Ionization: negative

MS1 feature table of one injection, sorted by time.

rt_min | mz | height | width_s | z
7.23 | 162.980 | 1.0e1 | 4 | -
7.24 | 134.891 | 1.2e1 | 4 | -
7.25 | 125.870 | 2.5e1 | 4 | -
7.26 | 118.991 | 7.1e0 | 3 | -
7.26 | 134.985 | 1.1e1 | 3 | -
7.26 | 161.864 | 9.1e0 | 4 | -
7.28 | 206.977 | 1.0e1 | 4 | -
7.29 | 197.807 | 2.1e1 | 9 | -
7.29 | 146.942 | 1.2e1 | 3 | -
7.30 | 195.814 | 1.5e1 | 8 | -
7.30 | 547.345 | 1.4e1 | 6 | -
7.31 | 176.832 | 1.1e1 | 5 | -
7.31 | 242.170 | 2.6e1 | 4 | -
7.31 | 100.931 | 1.3e1 | 14 | -
7.31 | 199.803 | 1.2e1 | 6 | -
7.32 | 160.841 | 2.6e1 | 7 | -
7.32 | 102.949 | 2.3e1 | 4 | -
7.33 | 103.920 | 1.3e1 | 10 | -
7.35 | 170.831 | 3.5e1 | 16 | -
7.35 | 114.940 | 1.2e1 | 8 | -
7.35 | 291.176 | 1.2e1 | 6 | -
7.35 | 101.938 | 8.1e0 | 3 | -
7.35 | 162.987 | 8.1e0 | 6 | -
7.36 | 160.839 | 2.1e1 | 8 | -
7.37 | 125.874 | 3.5e1 | 13 | -
7.37 | 561.324 | 6.1e0 | 5 | -
7.38 | 206.975 | 9.9e0 | 4 | -
7.38 | 114.937 | 9.1e0 | 6 | -
7.39 | 159.866 | 1.1e1 | 5 | -
7.41 | 183.011 | 1.4e1 | 7 | -
7.41 | 199.799 | 1.2e1 | 3 | -
7.41 | 146.936 | 1.0e1 | 7 | -
7.43 | 197.811 | 2.4e1 | 4 | -
7.43 | 164.841 | 1.0e1 | 4 | -
7.45 | 102.947 | 2.3e1 | 10 | -
7.45 | 195.804 | 1.2e1 | 3 | -
7.46 | 114.932 | 8.1e0 | 4 | -
7.47 | 513.268 | 9.1e0 | 7 | -
7.48 | 164.836 | 8.1e0 | 3 | -
7.48 | 162.981 | 7.1e0 | 7 | -
